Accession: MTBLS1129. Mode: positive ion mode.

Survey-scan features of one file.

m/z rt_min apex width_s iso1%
84.960 0.52 7.7e5 1 -
214.919 0.52 7.5e5 1 -
186.924 0.52 1.6e5 3 -
279.096 0.52 6.2e4 2 -
316.055 0.52 2.8e4 1 -
348.072 0.54 9.7e4 2 10
258.110 0.54 6.6e4 4 -
192.159 0.55 3.7e4 2 9
302.121 0.55 2.7e4 2 10
216.122 0.55 2.5e4 3 -
262.130 0.55 4.5e5 2 9
280.139 0.55 9.4e4 2 9
174.992 0.55 9.2e4 3 4
219.020 0.55 8.9e4 2 6
188.024 0.55 3.1e4 3 -
169.037 0.56 4.2e5 2 -
232.119 0.56 2.9e4 3 10
204.123 0.57 2.9e5 2 7
123.057 0.57 2.5e6 2 6
261.057 0.57 7.4e4 5 -
123.314 0.58 3.8e4 2 -
133.033 0.59 8.6e4 3 -
150.059 0.59 3.8e4 3 5
137.047 0.60 2.3e6 3 5
159.030 0.60 1.3e5 3 -
119.035 0.60 3.4e4 2 -
220.999 0.61 6.7e4 3 -
261.061 0.64 6.6e4 2 -
294.101 0.66 5.2e4 4 10
312.110 0.66 2.9e4 4 11
153.041 0.69 1.3e6 3 4
236.995 0.69 8.3e4 3 -
136.015 0.69 7.5e4 3 -
110.036 0.69 3.8e4 3 -
343.021 0.69 3.3e4 3 11
202.180 0.77 4.5e5 4 10
329.031 0.83 1.1e5 6 10
261.061 0.83 7.8e4 4 -
113.036 0.84 5.7e4 5 -
267.059 0.85 2.9e5 4 8
269.160 0.85 2.9e4 2 13
401.049 0.85 6.9e4 3 11
280.092 0.86 2.6e4 6 9
216.020 0.86 3.6e4 3 -
136.078 0.87 2.5e5 4 6
123.046 0.87 1.0e5 4 7
165.057 0.87 1.7e5 4 8
182.081 0.87 1.7e5 4 8
119.050 0.87 8.1e4 4 7
147.044 0.87 6.7e4 4 8
326.124 0.87 2.9e4 5 15
95.049 0.87 2.5e4 4 6
266.033 0.88 3.1e4 4 -
248.149 0.95 2.4e4 7 11
132.102 1.01 7.3e4 3 6
216.056 1.01 7.1e4 2 7
86.097 1.01 3.4e4 3 4
301.143 1.01 2.4e4 2 -
214.919 1.02 8.9e5 1 4
84.960 1.02 8.6e5 1 -
186.924 1.02 1.8e5 1 -
344.878 1.02 1.6e5 1 -
298.044 1.02 8.7e4 1 -
279.096 1.02 5.8e4 2 -
316.055 1.02 3.0e4 1 -
385.127 1.05 2.8e4 6 -
276.147 1.18 4.5e5 4 10
294.154 1.18 1.1e5 4 11
258.133 1.18 3.5e4 5 11
175.049 1.19 2.9e4 5 7
268.103 1.26 5.9e4 5 11
153.067 1.26 4.2e4 4 7
136.062 1.27 2.9e4 6 7
348.071 1.30 5.9e4 5 9
218.139 1.31 3.2e5 5 8
214.090 1.36 6.3e4 344 -
220.999 1.49 5.1e4 6 -
137.047 1.50 1.2e6 6 4
559.150 1.50 9.4e5 5 18
291.070 1.50 5.6e5 8 9
353.041 1.50 7.7e4 6 11
559.392 1.50 4.7e4 5 2
307.045 1.51 1.3e5 9 10
214.919 1.52 8.4e5 1 -
84.960 1.52 8.2e5 1 -
186.924 1.52 1.8e5 3 -
344.877 1.52 1.5e5 1 -
232.929 1.52 8.9e4 1 -
298.044 1.52 8.2e4 1 13
279.096 1.52 5.7e4 2 -
599.084 1.52 4.5e4 3 -
316.054 1.52 3.1e4 1 -
262.166 1.68 4.5e4 4 11
143.998 1.74 1.9e5 23 -
203.035 1.74 2.4e4 47 -
273.955 1.75 3.1e4 52 -
128.019 1.75 3.0e4 54 -
293.074 1.78 4.6e4 3 10
246.206 1.84 2.5e4 3 13
262.166 1.85 2.5e4 3 14
292.202 1.88 9.4e4 2 15
153.041 1.89 1.1e5 2 5
307.065 1.89 5.7e4 2 -
120.082 1.91 2.7e6 3 9
166.087 1.91 4.6e5 2 8
103.055 1.91 4.4e5 2 6
250.038 1.91 7.7e4 3 -
369.113 1.91 6.0e4 2 15
95.050 1.91 5.1e4 2 5
118.066 1.91 4.9e4 2 -
120.338 1.91 3.9e4 2 -
149.060 1.91 3.1e4 3 9
320.097 1.94 9.3e4 2 11
250.093 1.97 6.2e4 2 11
423.057 1.97 3.3e4 2 29
310.129 1.98 3.2e5 3 13
328.141 1.98 1.1e5 3 13
262.166 1.99 3.0e4 4 11
214.919 2.02 8.6e5 1 4
84.960 2.02 8.0e5 1 -
186.924 2.02 1.6e5 2 -
344.878 2.02 1.5e5 1 -
232.929 2.02 9.6e4 1 -
279.096 2.02 5.9e4 2 -
362.888 2.02 2.8e4 2 -
316.055 2.02 2.4e4 1 -
273.058 2.06 2.5e4 2 -
290.159 2.09 4.2e4 2 12
217.104 2.11 5.9e4 2 -
220.117 2.11 4.6e4 2 8
230.141 2.13 1.1e5 2 10
384.116 2.15 3.5e5 2 11
252.074 2.15 5.1e4 2 -
460.193 2.15 4.8e4 2 17
290.159 2.15 3.3e4 2 12
247.128 2.16 9.4e4 2 9
223.109 2.17 2.5e4 2 -
232.154 2.18 3.1e4 2 10
297.169 2.23 6.3e4 2 29
232.154 2.23 4.2e4 2 12
417.244 2.23 3.5e4 2 18
365.213 2.23 1.2e5 2 35
302.195 2.24 6.6e4 2 14
391.230 2.26 3.9e4 2 61
261.130 2.30 5.9e4 3 9
298.097 2.30 5.2e4 4 12
423.258 2.33 3.7e4 2 45
485.358 2.34 2.8e4 2 23
188.071 2.34 1.4e6 2 9
146.060 2.34 2.0e5 2 6
118.066 2.34 9.5e4 2 7
205.097 2.34 6.1e4 2 11
170.060 2.34 3.8e4 2 10
289.049 2.34 3.1e4 2 -
188.318 2.34 2.9e4 2 -
159.092 2.34 2.8e4 2 -
577.260 2.38 3.4e4 2 25
281.113 2.39 2.8e4 2 -
534.291 2.40 1.2e5 2 92
400.972 2.40 5.7e4 2 37
401.222 2.40 5.1e4 2 -
305.158 2.44 4.2e4 2 11
155.155 2.45 9.4e4 2 9
436.196 2.48 1.0e5 2 19
214.919 2.52 8.9e5 1 4
84.960 2.52 8.0e5 1 -
186.924 2.52 1.7e5 1 -
344.878 2.52 1.6e5 2 -
232.929 2.52 9.6e4 1 -
298.044 2.52 5.6e4 1 14
510.581 2.54 5.7e4 2 83
349.183 2.56 3.7e4 2 13
341.178 2.59 7.7e4 2 17
246.170 2.60 2.1e5 2 10
770.732 2.61 2.7e4 2 -
492.277 2.61 2.7e4 2 -
660.774 2.61 2.7e4 2 -
492.027 2.61 2.6e4 2 66
660.917 2.61 2.4e4 2 -
207.151 2.62 3.2e5 2 10
316.212 2.62 6.4e4 2 14
229.130 2.62 2.5e4 2 -
575.339 2.64 3.3e4 2 56
383.895 2.64 4.7e4 3 72
377.146 2.69 4.2e4 2 -
246.170 2.71 3.9e4 2 11
413.883 2.75 4.5e4 2 58
276.157 2.78 4.9e4 2 33
397.226 2.78 2.5e4 2 42
248.223 2.79 6.7e4 2 -
640.139 2.81 2.6e4 2 -
578.307 2.82 4.0e5 2 94
433.981 2.82 1.3e5 2 43
434.233 2.82 1.1e5 2 2
590.953 2.82 5.1e4 2 99
866.952 2.82 4.8e4 2 93
429.729 2.82 4.6e4 2 -
429.479 2.82 4.6e4 2 41
469.258 2.82 4.3e4 2 45
443.720 2.82 2.6e4 2 -
